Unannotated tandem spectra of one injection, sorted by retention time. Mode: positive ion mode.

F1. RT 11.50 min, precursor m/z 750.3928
>50%: 711.377 709.380. 15-50%: 747.853 746.846 712.381 710.381. <15%: 750.401 748.867 713.379 711.454 696.338 694.350 693.343 566.934 494.557 362.922 226.949 158.962.

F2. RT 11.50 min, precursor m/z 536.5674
>50%: 534.639 521.590 382.137 284.295 265.968 226.948. 15-50%: 534.827 534.446 533.526 521.542 499.267 498.338 399.242 320.858 302.296 264.924 255.290 252.259.

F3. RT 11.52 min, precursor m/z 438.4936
>50%: 436.489 371.160 320.797. 15-50%: 436.365 436.236 399.270 372.165 340.861 336.247 302.182 301.174 242.287 239.883 195.173 121.163 94.967.

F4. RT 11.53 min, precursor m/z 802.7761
>50%: 226.950. 15-50%: 702.879 566.886 498.903 430.913 362.928 158.965. <15%: 799.665 581.304 452.528 343.235 336.934 329.123 284.849 268.962 267.196 264.891 248.242.

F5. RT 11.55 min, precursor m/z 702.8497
>50%: 430.912 226.951 158.964. 15-50%: 699.487 698.986 698.478 634.876 566.883 498.903 494.566 362.925. <15%: 699.977 670.484 495.562 475.326 345.161 129.988 90.975.

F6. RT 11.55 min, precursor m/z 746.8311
>50%: 709.379. 15-50%: 710.382. <15%: 711.380 693.346 226.951.

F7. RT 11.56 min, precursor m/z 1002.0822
>50%: 494.564 226.953. 15-50%: 496.578 495.566. <15%: 838.849 770.849 709.359 702.859 610.335 597.829 566.884 524.833 523.007 456.822 430.909 410.844 393.885 158.965.

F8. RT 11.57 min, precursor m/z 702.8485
>50%: 430.914 226.951 158.963. 15-50%: 699.490 698.980 566.888 498.897 362.926. <15%: 699.993 698.485 669.953 634.948 431.918 305.077 294.936 289.101 232.984 225.957.

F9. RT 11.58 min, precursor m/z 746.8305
>50%: 709.380. 15-50%: 710.382. <15%: 746.841 711.383.

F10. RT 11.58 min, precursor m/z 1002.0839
>50%: 494.565. 15-50%: 495.567 362.926 226.952. <15%: 903.441 748.572 702.855 634.888 523.603 506.591 493.809 442.309 430.910 397.233 388.847 329.246 294.989 256.962.

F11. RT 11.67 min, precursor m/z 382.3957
>50%: 303.176 295.320 226.952 158.153. 15-50%: 380.211 340.189 340.109 245.052 243.941 184.890 158.958 100.078.

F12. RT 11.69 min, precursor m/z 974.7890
>50%: 466.534 226.952. 15-50%: 838.837 702.861 467.540 430.917 362.924 294.940. <15%: 907.856 829.456 770.940 770.852 709.117 634.876 566.892 559.309 498.906 468.536.

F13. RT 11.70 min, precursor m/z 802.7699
>50%: 226.951. 15-50%: 498.899 430.915 362.926 158.962. <15%: 734.565 709.372 669.168 601.856 494.553 423.108 343.140 331.985 277.190 265.966 265.148 260.933 76.990.

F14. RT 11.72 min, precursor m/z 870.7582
>50%: 226.950. 15-50%: 594.276 593.277 566.885 498.902 430.914. <15%: 867.593 866.555 832.309 575.267 533.256 518.213 472.795 431.925 362.926 189.043 160.969 158.966.

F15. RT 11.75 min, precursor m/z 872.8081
>50%: 226.952. 15-50%: 833.290 832.289 801.707 702.864 634.875 594.279 566.889 522.598 498.898 430.915 362.924. <15%: 868.574 830.283 745.169 597.884 465.210 365.135.

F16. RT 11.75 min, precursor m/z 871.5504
>50%: 226.951. 15-50%: 830.285 634.881 594.277 593.273 592.267 430.914 200.954. <15%: 868.563 845.882 803.646 566.891 534.264 533.248 498.897 390.838 362.924 158.963.

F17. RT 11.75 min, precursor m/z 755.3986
>50%: 711.380. 15-50%: 713.383 712.382 710.382. <15%: 695.348.

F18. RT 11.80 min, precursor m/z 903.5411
>50%: 226.951. 15-50%: 903.552 702.851 634.871 466.528 430.910 362.929 158.962. <15%: 770.850 566.885 521.275 520.243 498.904 374.282 364.860 172.962 171.114 155.108.

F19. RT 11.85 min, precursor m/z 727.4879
>50%: 685.432. 15-50%: 686.437 226.951. <15%: 725.611 698.480 687.442 677.804 657.377 651.868 504.516 479.848 430.914 389.844 388.859 362.936 252.873 179.153 133.067.

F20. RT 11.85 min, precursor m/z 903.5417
>50%: 226.951. 15-50%: 566.887 362.928 158.965. <15%: 903.546 901.650 901.190 838.850 771.432 770.854 703.886 702.860 635.880 634.881 607.308 575.243 396.425 174.954.

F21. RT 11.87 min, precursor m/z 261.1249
>50%: 259.285 259.115. 15-50%: 259.198 259.159 259.021 216.918 215.794 162.097 161.105 159.953 154.880 81.018.

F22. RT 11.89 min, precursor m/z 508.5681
>50%: 284.296 256.261. 15-50%: 506.551 506.272 489.817 458.241 389.235 371.161 302.176 276.256 270.316 257.266 256.298 226.946. <15%: 478.267 440.155 332.334 158.971.

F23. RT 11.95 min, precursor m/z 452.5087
>50%: 450.470 449.351 449.262 430.987 425.797 413.266 399.362 385.164 337.307 284.973 278.885 271.996 256.264 254.287 236.129 226.947 226.248 201.239.

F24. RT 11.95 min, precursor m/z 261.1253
>50%: 259.130 259.075 184.880 178.985 105.953.

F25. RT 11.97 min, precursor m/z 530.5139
>50%: 226.953. 15-50%: 528.551 528.392 528.307 527.314 498.913 491.288 486.352 466.022 463.191 430.917 397.198 335.413 278.171 240.883 227.963 158.963 129.988.

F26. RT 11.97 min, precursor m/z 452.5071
>50%: 371.159. 15-50%: 450.863 450.402 414.264 406.259 393.215 343.143 341.108 320.855 318.865 290.695 289.908 280.296 236.906 227.942 226.953 191.981.

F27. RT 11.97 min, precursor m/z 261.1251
>50%: 259.274 259.168 259.117 259.027 246.106 191.177 178.983 166.088 140.854.

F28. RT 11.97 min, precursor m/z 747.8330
>50%: 709.378. 15-50%: 711.376 710.383. <15%: 712.376 693.349 226.950.

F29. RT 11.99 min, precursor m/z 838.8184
>50%: 226.951. 15-50%: 702.860 634.875 566.888 498.902 430.914 362.928. <15%: 836.676 771.858 770.864 704.864 703.870 567.892 431.915 294.939 227.951 158.966 157.097.

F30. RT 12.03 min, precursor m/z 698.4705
>50%: 566.886 430.914 226.952. 15-50%: 362.927 158.963. <15%: 531.246 498.904 498.100 493.116 492.540 489.905 472.925 430.843 419.750 287.707 243.935 216.924 113.091.

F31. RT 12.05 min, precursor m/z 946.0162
>50%: 466.535. 15-50%: 467.534 226.951. <15%: 943.990 930.099 846.856 845.281 702.921 566.879 534.259 499.252 498.914 468.542 456.875 430.913 396.434 362.923 242.923.

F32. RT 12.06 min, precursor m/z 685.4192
>50%: 683.429 226.950. 15-50%: 682.945 667.611 655.053 649.924 620.483 552.002 532.843 494.594 431.913 430.919 430.913 398.472 388.270 362.927 255.081 158.963.

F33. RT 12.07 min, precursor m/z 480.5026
>50%: 256.263. 15-50%: 257.268 228.232 116.107. <15%: 477.485 477.337 455.804 391.268 371.163 338.347 326.393 313.696 312.332 284.296 266.021 254.249 208.916 166.160.

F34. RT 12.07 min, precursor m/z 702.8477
>50%: 430.914 226.950. 15-50%: 498.902 362.925 158.963. <15%: 702.852 699.499 698.993 672.432 632.620 600.359 566.889 457.848 363.925 361.119 294.940 226.775 176.979.

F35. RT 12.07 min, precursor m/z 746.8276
>50%: 709.379. 15-50%: 710.379 693.346. <15%: 744.829 711.383 679.142 666.383 491.262 472.898 415.886 388.957 343.232 336.924 292.939 243.950 227.952 226.956 209.137.

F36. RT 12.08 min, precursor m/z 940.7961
>50%: 466.533. 15-50%: 770.855 702.866 634.875 467.539 430.911 362.929 226.952. <15%: 838.802 732.911 685.434 494.564 421.342 397.809 277.176 212.834 115.869 90.980.

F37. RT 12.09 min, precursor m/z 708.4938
>50%: 663.450 551.327 495.265. 15-50%: 705.474 607.390 552.329 496.269 383.138 226.956. <15%: 706.634 706.470 664.451 642.972 551.440 440.201 439.202 200.965 158.970.

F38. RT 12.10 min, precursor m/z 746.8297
>50%: 709.380. 15-50%: 744.827 711.377 710.385 226.948. <15%: 693.351 685.442 551.339 525.852 508.574 496.257 494.562 430.915 386.261 357.151 251.139 174.996 158.965.

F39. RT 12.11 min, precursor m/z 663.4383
>50%: 608.393 607.390 496.272 495.266 439.205 362.926. 15-50%: 661.497 661.446 552.336 551.329 498.907 456.839 440.207 430.914 383.138 226.954 158.962. <15%: 325.032.

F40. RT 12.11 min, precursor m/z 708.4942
>50%: 663.451 551.328 495.265. 15-50%: 664.457 607.388 552.330 496.270 440.206 439.203. <15%: 706.614 706.477 669.463 665.463 608.390 498.909 497.271 226.950 147.124.

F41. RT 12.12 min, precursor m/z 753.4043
>50%: 686.437 685.436. 15-50%: 712.381 711.381 710.386 709.381. <15%: 750.510 695.344 688.441 687.453 614.256 508.107 458.292 446.845 430.931 313.301 226.952 94.065.

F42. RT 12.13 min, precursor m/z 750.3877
>50%: 709.373 686.438 685.434. 15-50%: 711.379 710.383. <15%: 748.862 747.855 746.839 712.382 703.443 693.345 687.436 664.451 495.264 479.299 447.928 362.930 226.950.

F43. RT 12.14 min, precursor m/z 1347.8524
>50%: 685.436. 15-50%: 687.445 686.440. <15%: 1347.865 1247.794 1151.337 1077.334 883.807 822.776 685.691 664.370 634.873 630.959 498.900 226.955 158.970.

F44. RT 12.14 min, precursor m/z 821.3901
>50%: 686.436 685.436. 15-50%: 226.951 161.107. <15%: 786.539 753.420 687.439 488.333 426.159 412.901 366.904 362.930 193.094 162.107 159.126 157.090 154.125 127.125.

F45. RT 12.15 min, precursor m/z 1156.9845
>50%: 495.568 494.565. 15-50%: 498.901. <15%: 685.431 499.291 496.571 431.921 430.920 362.926 294.934 226.951.

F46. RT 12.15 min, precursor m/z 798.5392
>50%: 136.114. 15-50%: 685.438 226.952 158.964 137.113. <15%: 687.442 686.443 664.868 663.434 551.328 498.897 495.269 464.280 463.770 362.924 350.388 107.078 62.915.

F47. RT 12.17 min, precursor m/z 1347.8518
>50%: 686.440 685.433. 15-50%: 687.440. <15%: 703.451 685.734 685.571 648.012 498.896 430.910 362.932 226.952 202.848.

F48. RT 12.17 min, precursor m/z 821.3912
>50%: 686.441 685.432. 15-50%: 687.440. <15%: 819.713 818.529 817.703 726.448 615.247 489.856 447.906 373.940 325.276 294.969 226.945 216.929 200.948 162.123 157.139.

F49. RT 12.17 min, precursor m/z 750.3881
>50%: 709.378 685.436. 15-50%: 711.373 686.441. <15%: 747.852 746.844 712.384 710.380 694.331 693.371 687.437 685.758 663.452 226.953 158.964.

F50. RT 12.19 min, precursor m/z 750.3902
>50%: 709.379 686.437 685.430. 15-50%: 748.845 747.846 746.849 711.375 710.381 693.351 226.951. <15%: 726.450 712.378 694.353 653.321 614.397 430.941 287.201 240.198.

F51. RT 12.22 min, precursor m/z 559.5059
>50%: 556.344 226.952 158.965. 15-50%: 557.451 556.536 541.535 531.285 487.014 482.505 471.324 424.070 408.773 359.135 354.088 352.902 272.889 204.911 162.941.

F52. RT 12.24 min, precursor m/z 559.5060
>50%: 557.092 493.123 420.887 355.894 352.894 226.956 216.922. 15-50%: 557.351 556.554 556.027 526.812 490.964 451.529 362.920 357.151 353.098 270.281 158.968.

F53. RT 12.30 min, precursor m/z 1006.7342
>50%: 226.952. 15-50%: 703.865 702.862 430.915 362.930. <15%: 871.786 838.835 735.856 647.452 634.868 566.893 565.237 498.902 294.938 292.951 242.934 227.173 215.077.

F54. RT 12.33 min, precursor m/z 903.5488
>50%: 226.951. 15-50%: 770.853 702.864 634.880 430.910 362.926 158.964. <15%: 838.844 661.297 635.885 625.264 566.888 565.237 498.907 431.906 294.939 245.110 133.066.

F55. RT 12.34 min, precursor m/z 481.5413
>50%: 479.483 479.430 478.537 445.271 426.415 347.167 345.915 339.121 324.366 312.334 279.149 256.250 254.291 243.129 242.280. 15-50%: 385.246 226.250 216.925.

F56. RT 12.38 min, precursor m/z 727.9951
>50%: 685.435. 15-50%: 686.438. <15%: 728.005 726.454 687.438 226.953.

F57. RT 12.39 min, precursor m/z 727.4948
>50%: 686.439 685.436. 15-50%: 687.439 226.948. <15%: 725.535 681.357 657.379 430.915.

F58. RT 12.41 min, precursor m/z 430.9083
>50%: 226.951. 15-50%: 158.963. <15%: 429.374 429.316 428.747 343.281 320.867 311.296 294.940 228.959 227.943 226.764 224.227 171.055 164.925 159.967 158.984 97.070.

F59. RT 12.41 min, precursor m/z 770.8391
>50%: 226.951. 15-50%: 566.890 498.897 430.911 158.962. <15%: 770.849 768.852 768.796 767.473 744.847 702.860 634.883 500.893 499.894 431.911 406.754 362.927 235.131.

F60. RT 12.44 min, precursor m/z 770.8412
>50%: 226.951. 15-50%: 634.876 566.888 498.901 430.914 362.928 158.964. <15%: 702.868 567.892 498.264 493.151 432.964 431.950 431.918 336.986 294.937 228.961 118.949.

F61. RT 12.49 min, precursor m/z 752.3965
>50%: 709.379. 15-50%: 749.510 713.383 712.382 711.382 710.382 226.954 158.965. <15%: 750.511 750.390 748.843 694.359 684.447 468.536 447.159 346.202 272.196 129.069.

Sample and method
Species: Cyanobacteria
Acquired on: maXis
Preparation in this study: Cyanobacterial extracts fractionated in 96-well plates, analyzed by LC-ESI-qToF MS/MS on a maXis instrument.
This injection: method: LC-ESI-qToF MS/MS, maXis
Study: Cyanobacteria
